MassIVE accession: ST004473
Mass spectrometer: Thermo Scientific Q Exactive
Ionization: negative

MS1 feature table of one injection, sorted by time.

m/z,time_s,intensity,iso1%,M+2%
191.108,234,9.9e4,-,-
158.956,234,6.6e4,-,-
313.079,234,4.6e4,-,-
383.317,234,4.1e4,-,-
87.003,234,3.9e4,-,-
158.125,234,2.6e5,11,-
369.301,234,4.4e4,-,-
182.989,234,3.7e4,-,-
396.349,235,1.7e5,-,-
241.073,235,8.2e4,-,-
282.073,235,3.7e4,-,-
117.004,235,3.7e4,-,-
248.973,235,2.1e5,-,-
239.060,235,1.2e5,-,-
100.946,235,9.4e4,-,-
213.015,235,7.5e4,-,-
121.944,237,1.5e5,-,-
276.932,237,8.1e4,-,-
215.052,237,3.6e4,-,-
213.186,237,2.5e5,14,-
165.041,237,1.3e5,-,-
161.044,237,1.0e5,-,-
136.048,237,7.2e4,-,-
160.954,237,6.3e4,-,-
257.925,237,5.9e4,-,-
395.390,237,4.5e4,-,-
259.921,237,4.1e4,-,-
133.077,237,3.7e4,-,-
95.010,237,3.5e4,-,-
145.087,238,8.4e4,-,-
81.046,238,1.7e5,-,-
115.007,238,1.0e5,-,-
107.050,238,8.2e4,-,-
160.060,238,6.2e4,-,-
196.025,238,4.8e4,-,-
163.113,238,4.1e4,-,-
391.289,239,7.5e4,-,-
279.163,239,6.8e4,-,-
328.110,239,6.0e4,-,-
337.206,239,3.6e4,-,-
257.939,239,3.6e4,-,-
98.949,240,2.8e5,-,-
143.061,240,9.2e4,-,-
255.363,240,7.3e4,-,-
341.270,240,4.5e4,-,-
133.992,240,3.9e4,-,-
185.028,240,3.5e4,-,-
162.056,240,2.7e5,-,-
421.227,240,1.5e5,24,-
293.180,240,1.3e5,-,-
134.025,240,1.3e5,-,-
214.109,240,1.3e5,-,-
187.098,240,1.1e5,-,-
205.160,240,1.0e5,-,-
141.011,240,8.8e4,-,-
249.088,240,8.1e4,-,-
181.992,240,6.5e4,-,-
168.065,240,5.7e4,-,-
353.201,240,5.3e4,-,-
243.054,240,4.3e4,-,-
397.352,240,4.1e4,-,-
106.981,240,4.0e4,-,-
162.002,240,3.8e4,-,-
365.118,240,3.6e4,-,-
146.025,241,4.0e5,9,-
185.155,241,2.4e5,-,-
132.082,241,1.9e5,-,-
203.083,241,1.5e5,-,-
110.976,241,1.0e5,-,-
401.088,241,1.0e5,-,-
367.358,241,1.0e5,-,-
218.094,241,9.8e4,-,-
300.114,241,9.4e4,-,-
309.175,241,9.3e4,-,-
108.022,241,8.6e4,-,-
191.980,241,8.0e4,-,-
512.269,241,7.8e4,-,-
248.080,241,7.7e4,-,-
161.036,241,7.1e4,-,-
329.153,241,6.2e4,-,-
215.119,241,5.9e4,-,-
168.030,241,5.2e4,-,-
337.312,241,4.8e4,-,-
241.039,241,4.4e4,-,-
321.211,241,4.3e4,-,-
205.062,241,3.8e4,-,-
283.228,241,3.8e4,-,-
173.072,242,2.8e5,-,-
136.040,242,2.0e5,-,-
393.278,242,1.6e5,24,29
84.009,242,1.5e5,-,-
327.077,242,1.4e5,-,-
295.228,242,1.2e5,-,-
365.247,242,1.1e5,-,-
248.034,242,7.5e4,-,-
131.071,242,7.0e4,-,-
367.244,242,6.8e4,-,-
124.984,242,6.8e4,-,-
150.056,242,6.5e4,-,-
372.304,242,6.3e4,-,-
255.197,242,6.3e4,-,-
141.046,242,5.6e4,-,-
167.035,242,5.5e4,-,-
147.012,242,4.9e4,-,-
123.045,242,4.3e4,-,-
319.241,242,4.3e4,-,-
217.062,244,4.1e5,-,-
254.023,244,2.3e5,-,-
299.260,244,1.8e5,-,-
158.127,244,1.4e5,-,-
131.038,244,1.3e5,-,-
165.019,244,1.1e5,-,-
241.181,244,8.0e4,-,-
227.166,244,7.8e4,-,-
144.035,244,7.3e4,-,-
118.066,244,5.3e4,-,-
254.071,244,5.2e4,-,-
212.129,244,5.1e4,-,-
117.046,244,4.8e4,-,-
189.067,244,4.6e4,-,-
158.028,244,4.3e4,-,-
117.983,244,3.9e4,-,-
176.035,244,3.7e4,-,-
146.061,245,3.1e5,11,-
255.055,245,2.4e5,-,-
162.020,245,2.3e5,-,-
116.051,245,2.3e5,-,-
93.035,245,1.9e5,-,-
271.228,245,1.7e5,-,-
217.043,245,1.6e5,-,-
149.061,245,1.5e5,-,-
229.044,245,1.4e5,-,-
313.095,245,1.4e5,-,-
409.093,245,1.2e5,-,-
165.056,245,1.0e5,-,-
213.150,245,8.6e4,-,-
155.083,245,8.3e4,-,-
199.134,245,7.9e4,-,-
128.072,245,7.5e4,-,-
257.052,245,7.4e4,-,-
243.028,245,7.2e4,-,-
311.223,245,5.3e4,-,-
285.207,245,5.0e4,-,-
313.239,245,3.9e4,-,-
248.980,247,4.1e5,-,-
329.483,247,4.0e5,-,-
247.120,247,4.0e5,-,-
301.983,247,3.8e5,-,-
164.035,247,3.4e5,-,-
330.482,247,3.4e5,-,-
328.485,247,3.3e5,-,-
303.980,247,3.2e5,-,-
219.078,247,3.1e5,-,-
462.990,247,2.8e5,31,64
214.072,247,2.7e5,-,-
250.977,247,2.7e5,-,-
199.970,247,2.5e5,-,-
246.983,247,2.4e5,-,-
283.097,247,2.3e5,-,-
354.987,247,2.3e5,-,-
356.984,247,2.2e5,-,-
195.089,247,2.1e5,-,-
299.986,247,1.9e5,-,-
355.985,247,1.9e5,-,-
106.923,247,1.9e5,-,-
460.993,247,1.9e5,-,-
108.920,247,1.8e5,-,-
327.486,247,1.7e5,-,-
331.480,247,1.7e5,-,-
250.049,247,1.5e5,-,-
305.977,247,1.3e5,-,-
156.030,247,1.3e5,-,-
357.982,247,1.3e5,-,-
188.035,247,1.2e5,-,-
127.944,247,1.2e5,-,-
279.099,247,1.1e5,-,-
91.967,247,1.0e5,-,-
154.051,247,9.7e4,-,-
409.987,247,9.6e4,-,-
515.993,247,9.4e4,-,-
267.091,247,9.3e4,-,-
124.040,247,8.9e4,-,-
137.083,247,8.8e4,-,-
353.988,247,8.7e4,-,-
358.981,247,8.6e4,-,-
299.092,247,8.5e4,-,-
183.041,247,8.1e4,-,-
407.990,247,8.0e4,-,-
252.974,247,7.3e4,-,-
517.990,247,7.3e4,-,-
466.984,247,7.1e4,-,-
140.035,247,6.7e4,-,-
185.118,247,6.5e4,-,-
766.540,247,6.4e4,-,-
458.996,247,6.3e4,-,-
184.052,247,6.0e4,-,-
324.136,247,5.9e4,-,-
209.046,247,5.8e4,-,-
176.953,247,5.7e4,-,-
110.917,247,5.7e4,-,-
